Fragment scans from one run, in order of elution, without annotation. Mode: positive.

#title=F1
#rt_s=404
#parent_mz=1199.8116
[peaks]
mz 253.250; intensity 14 / mz 293.145; intensity 20 / mz 297.180; intensity 16
mz 299.018; intensity 15 / mz 312.775; intensity 19 / mz 318.688; intensity 15
mz 344.680; intensity 18 / mz 350.175; intensity 14 / mz 353.913; intensity 14
mz 405.008; intensity 19 / mz 411.341; intensity 14 / mz 411.390; intensity 14
mz 440.944; intensity 14 / mz 467.100; intensity 17 / mz 474.892; intensity 17
mz 506.805; intensity 14 / mz 530.748; intensity 14 / mz 536.961; intensity 20
mz 537.396; intensity 100 / mz 538.397; intensity 69 / mz 539.408; intensity 18
mz 553.361; intensity 19 / mz 553.394; intensity 17 / mz 574.740; intensity 14
mz 577.339; intensity 17 / mz 599.362; intensity 14 / mz 607.356; intensity 14
mz 638.747; intensity 19 / mz 685.430; intensity 66 / mz 686.443; intensity 20
mz 687.427; intensity 31 / mz 687.554; intensity 17 / mz 690.526; intensity 15
mz 794.749; intensity 23 / mz 880.464; intensity 14 / mz 1047.987; intensity 15
//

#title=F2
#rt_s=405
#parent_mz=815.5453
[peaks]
mz 140.065; intensity 19 / mz 143.013; intensity 9 / mz 195.062; intensity 21
mz 218.997; intensity 15 / mz 249.850; intensity 16 / mz 258.811; intensity 12
mz 293.967; intensity 12 / mz 297.128; intensity 17 / mz 299.177; intensity 10
mz 301.104; intensity 16 / mz 302.183; intensity 10 / mz 304.123; intensity 17
mz 305.165; intensity 11 / mz 332.130; intensity 10 / mz 369.209; intensity 12
mz 379.790; intensity 10 / mz 387.231; intensity 13 / mz 389.871; intensity 12
mz 452.453; intensity 9 / mz 479.253; intensity 9 / mz 511.093; intensity 15
mz 537.390; intensity 100 / mz 537.473; intensity 17 / mz 538.027; intensity 12
mz 538.388; intensity 44 / mz 539.394; intensity 16 / mz 546.565; intensity 10
mz 557.263; intensity 17 / mz 568.452; intensity 15 / mz 591.756; intensity 11
mz 617.364; intensity 15 / mz 707.327; intensity 10 / mz 751.574; intensity 10
mz 757.561; intensity 13 / mz 813.509; intensity 10 / mz 815.543; intensity 10
//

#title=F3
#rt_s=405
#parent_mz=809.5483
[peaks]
mz 184.888; intensity 31 / mz 218.973; intensity 49 / mz 226.941; intensity 60
mz 240.912; intensity 49 / mz 243.148; intensity 57 / mz 299.105; intensity 45
mz 397.898; intensity 25 / mz 405.124; intensity 32 / mz 415.120; intensity 29
mz 447.202; intensity 36 / mz 450.284; intensity 32 / mz 452.788; intensity 39
mz 467.281; intensity 41 / mz 509.268; intensity 25 / mz 534.138; intensity 32
mz 537.383; intensity 100 / mz 538.396; intensity 76 / mz 539.393; intensity 41
mz 540.400; intensity 31 / mz 541.602; intensity 40 / mz 550.892; intensity 59
mz 554.387; intensity 43 / mz 563.053; intensity 44 / mz 634.433; intensity 49
mz 641.259; intensity 36 / mz 662.173; intensity 32 / mz 665.650; intensity 25
mz 693.333; intensity 40 / mz 713.433; intensity 40 / mz 714.529; intensity 51
mz 781.006; intensity 55 / mz 801.530; intensity 47 / mz 805.745; intensity 33
mz 807.498; intensity 32 / mz 807.599; intensity 48 / mz 807.650; intensity 39
//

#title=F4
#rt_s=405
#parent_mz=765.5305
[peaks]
mz 129.988; intensity 18 / mz 145.101; intensity 18 / mz 158.966; intensity 14
mz 164.024; intensity 14 / mz 169.040; intensity 16 / mz 176.882; intensity 15
mz 185.883; intensity 18 / mz 213.006; intensity 16 / mz 234.996; intensity 18
mz 236.949; intensity 16 / mz 240.971; intensity 20 / mz 249.171; intensity 17
mz 250.160; intensity 16 / mz 251.183; intensity 16 / mz 252.111; intensity 18
mz 255.224; intensity 15 / mz 261.050; intensity 15 / mz 267.792; intensity 24
mz 329.097; intensity 13 / mz 329.122; intensity 16 / mz 371.166; intensity 17
mz 460.345; intensity 15 / mz 480.216; intensity 17 / mz 487.998; intensity 21
mz 494.129; intensity 23 / mz 503.298; intensity 19 / mz 530.066; intensity 14
mz 537.396; intensity 27 / mz 538.402; intensity 13 / mz 548.246; intensity 20
mz 579.819; intensity 13 / mz 672.306; intensity 16 / mz 723.442; intensity 18
mz 762.428; intensity 14 / mz 763.386; intensity 14 / mz 765.532; intensity 100
//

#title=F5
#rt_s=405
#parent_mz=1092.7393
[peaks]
mz 143.065; intensity 13 / mz 163.187; intensity 12 / mz 186.008; intensity 12
mz 187.951; intensity 15 / mz 198.121; intensity 16 / mz 240.962; intensity 36
mz 242.952; intensity 21 / mz 243.964; intensity 12 / mz 283.296; intensity 13
mz 285.343; intensity 18 / mz 301.108; intensity 13 / mz 303.104; intensity 13
mz 375.088; intensity 11 / mz 408.681; intensity 14 / mz 409.143; intensity 24
mz 410.153; intensity 19 / mz 411.138; intensity 30 / mz 427.877; intensity 13
mz 470.690; intensity 13 / mz 499.274; intensity 12 / mz 537.389; intensity 22
mz 538.373; intensity 12 / mz 539.386; intensity 13 / mz 558.829; intensity 13
mz 565.379; intensity 15 / mz 576.737; intensity 19 / mz 577.330; intensity 100
mz 577.583; intensity 15 / mz 578.047; intensity 17 / mz 578.341; intensity 65
mz 579.333; intensity 63 / mz 579.429; intensity 12 / mz 580.341; intensity 28
mz 581.344; intensity 17 / mz 643.787; intensity 14 / mz 682.511; intensity 13
//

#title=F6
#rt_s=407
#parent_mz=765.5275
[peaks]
mz 124.990; intensity 9 / mz 125.132; intensity 9 / mz 143.008; intensity 10
mz 247.033; intensity 9 / mz 249.108; intensity 10 / mz 249.156; intensity 8
mz 250.159; intensity 12 / mz 253.111; intensity 10 / mz 255.033; intensity 7
mz 269.103; intensity 11 / mz 272.943; intensity 7 / mz 282.094; intensity 10
mz 309.202; intensity 9 / mz 310.919; intensity 11 / mz 336.187; intensity 8
mz 371.228; intensity 8 / mz 378.097; intensity 7 / mz 385.165; intensity 8
mz 394.989; intensity 12 / mz 427.050; intensity 7 / mz 445.276; intensity 8
mz 458.298; intensity 8 / mz 475.157; intensity 11 / mz 479.113; intensity 8
mz 479.314; intensity 7 / mz 515.246; intensity 8 / mz 534.396; intensity 8
mz 537.393; intensity 13 / mz 541.415; intensity 7 / mz 553.370; intensity 8
mz 616.143; intensity 7 / mz 650.181; intensity 9 / mz 659.072; intensity 10
mz 723.452; intensity 8 / mz 763.935; intensity 7 / mz 765.528; intensity 100
//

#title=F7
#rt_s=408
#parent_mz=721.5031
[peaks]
mz 208.068; intensity 7 / mz 217.036; intensity 6 / mz 229.955; intensity 6
mz 237.955; intensity 8 / mz 249.149; intensity 5 / mz 252.861; intensity 9
mz 260.196; intensity 8 / mz 261.980; intensity 7 / mz 274.187; intensity 6
mz 318.148; intensity 7 / mz 355.255; intensity 6 / mz 358.782; intensity 6
mz 376.882; intensity 6 / mz 383.250; intensity 8 / mz 397.108; intensity 6
mz 415.124; intensity 7 / mz 439.199; intensity 6 / mz 443.133; intensity 7
mz 474.034; intensity 7 / mz 497.230; intensity 7 / mz 509.744; intensity 6
mz 522.122; intensity 7 / mz 524.116; intensity 7 / mz 525.288; intensity 7
mz 533.149; intensity 7 / mz 541.755; intensity 7 / mz 552.341; intensity 7
mz 618.759; intensity 6 / mz 623.939; intensity 6 / mz 677.497; intensity 7
mz 680.401; intensity 6 / mz 683.712; intensity 6 / mz 685.437; intensity 7
mz 719.512; intensity 6 / mz 719.980; intensity 8 / mz 721.501; intensity 100
//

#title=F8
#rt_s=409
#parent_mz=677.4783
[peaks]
mz 82.109; intensity 4 / mz 198.034; intensity 4 / mz 202.969; intensity 4
mz 216.981; intensity 4 / mz 221.001; intensity 4 / mz 231.951; intensity 5
mz 231.994; intensity 4 / mz 234.983; intensity 3 / mz 350.212; intensity 4
mz 365.083; intensity 4 / mz 366.194; intensity 4 / mz 368.319; intensity 5
mz 374.309; intensity 4 / mz 382.140; intensity 4 / mz 392.339; intensity 3
mz 401.064; intensity 3 / mz 421.867; intensity 5 / mz 449.735; intensity 3
mz 481.262; intensity 4 / mz 510.373; intensity 3 / mz 516.941; intensity 5
mz 520.818; intensity 3 / mz 523.392; intensity 4 / mz 535.380; intensity 4
mz 536.449; intensity 4 / mz 537.402; intensity 12 / mz 538.401; intensity 6
mz 538.484; intensity 4 / mz 540.421; intensity 3 / mz 574.325; intensity 4
mz 604.475; intensity 4 / mz 624.013; intensity 4 / mz 661.476; intensity 3
mz 672.244; intensity 4 / mz 675.475; intensity 4 / mz 677.480; intensity 100
//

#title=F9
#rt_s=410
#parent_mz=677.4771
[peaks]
mz 79.031; intensity 3 / mz 120.061; intensity 4 / mz 140.895; intensity 3
mz 195.129; intensity 3 / mz 202.009; intensity 3 / mz 204.993; intensity 3
mz 219.000; intensity 3 / mz 243.111; intensity 3 / mz 250.266; intensity 4
mz 296.220; intensity 3 / mz 318.908; intensity 4 / mz 324.087; intensity 3
mz 328.880; intensity 4 / mz 341.282; intensity 3 / mz 343.204; intensity 3
mz 347.109; intensity 3 / mz 348.341; intensity 3 / mz 350.145; intensity 3
mz 374.290; intensity 3 / mz 409.168; intensity 4 / mz 422.836; intensity 3
mz 439.349; intensity 3 / mz 443.041; intensity 3 / mz 446.731; intensity 3
mz 482.258; intensity 4 / mz 493.249; intensity 3 / mz 529.488; intensity 4
mz 532.589; intensity 3 / mz 537.385; intensity 3 / mz 537.391; intensity 4
mz 539.409; intensity 3 / mz 586.042; intensity 3 / mz 591.930; intensity 3
mz 658.097; intensity 3 / mz 669.367; intensity 3 / mz 677.476; intensity 100
//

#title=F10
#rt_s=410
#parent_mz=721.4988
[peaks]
mz 130.081; intensity 11 / mz 133.090; intensity 12 / mz 141.953; intensity 15
mz 159.069; intensity 14 / mz 184.164; intensity 13 / mz 247.875; intensity 15
mz 334.885; intensity 9 / mz 344.348; intensity 15 / mz 353.239; intensity 11
mz 355.878; intensity 13 / mz 364.243; intensity 11 / mz 368.358; intensity 15
mz 384.974; intensity 9 / mz 422.169; intensity 13 / mz 436.138; intensity 12
mz 440.213; intensity 15 / mz 445.016; intensity 17 / mz 448.381; intensity 14
mz 471.848; intensity 11 / mz 525.119; intensity 10 / mz 534.322; intensity 9
mz 536.818; intensity 8 / mz 536.911; intensity 8 / mz 537.381; intensity 21
mz 537.654; intensity 10 / mz 537.704; intensity 14 / mz 538.407; intensity 10
mz 560.208; intensity 12 / mz 561.401; intensity 12 / mz 588.386; intensity 9
mz 602.402; intensity 8 / mz 642.076; intensity 14 / mz 677.321; intensity 10
mz 685.443; intensity 9 / mz 719.507; intensity 8 / mz 721.503; intensity 100
//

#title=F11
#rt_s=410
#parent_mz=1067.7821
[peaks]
mz 195.769; intensity 8 / mz 263.194; intensity 7 / mz 313.176; intensity 54
mz 313.701; intensity 10 / mz 314.179; intensity 16 / mz 315.152; intensity 7
mz 315.182; intensity 9 / mz 320.863; intensity 9 / mz 340.176; intensity 7
mz 345.076; intensity 10 / mz 352.903; intensity 7 / mz 368.147; intensity 9
mz 410.857; intensity 7 / mz 471.740; intensity 8 / mz 494.288; intensity 7
mz 494.443; intensity 7 / mz 498.590; intensity 7 / mz 524.330; intensity 8
mz 527.640; intensity 8 / mz 536.113; intensity 8 / mz 537.376; intensity 23
mz 538.405; intensity 10 / mz 551.298; intensity 8 / mz 551.420; intensity 7
mz 552.432; intensity 10 / mz 553.267; intensity 7 / mz 553.386; intensity 100
mz 553.534; intensity 8 / mz 554.391; intensity 18 / mz 555.384; intensity 21
mz 555.439; intensity 7 / mz 556.374; intensity 8 / mz 577.344; intensity 7
mz 588.473; intensity 8 / mz 708.932; intensity 7 / mz 819.544; intensity 7
//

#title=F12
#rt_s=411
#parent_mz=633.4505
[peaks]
mz 114.090; intensity 4 / mz 142.055; intensity 3 / mz 160.838; intensity 3
mz 162.052; intensity 3 / mz 186.967; intensity 4 / mz 193.955; intensity 4
mz 195.928; intensity 4 / mz 201.995; intensity 3 / mz 225.967; intensity 4
mz 247.121; intensity 4 / mz 261.035; intensity 4 / mz 274.181; intensity 3
mz 323.227; intensity 4 / mz 326.229; intensity 3 / mz 348.118; intensity 4
mz 387.070; intensity 3 / mz 396.814; intensity 3 / mz 398.704; intensity 3
mz 422.902; intensity 4 / mz 438.245; intensity 3 / mz 449.828; intensity 3
mz 453.169; intensity 4 / mz 468.143; intensity 3 / mz 484.123; intensity 3
mz 491.804; intensity 3 / mz 523.200; intensity 3 / mz 537.407; intensity 6
mz 561.335; intensity 3 / mz 568.250; intensity 3 / mz 570.834; intensity 4
mz 588.951; intensity 3 / mz 591.369; intensity 4 / mz 591.441; intensity 3
mz 621.113; intensity 3 / mz 630.729; intensity 4 / mz 633.454; intensity 100
//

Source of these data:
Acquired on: maXis
Study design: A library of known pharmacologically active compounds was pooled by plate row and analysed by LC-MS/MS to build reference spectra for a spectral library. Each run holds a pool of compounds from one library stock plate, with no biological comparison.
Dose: 10 µM
Extract: methanol
Run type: standard
Study: NIH Pharmacologically Active Library
Accession: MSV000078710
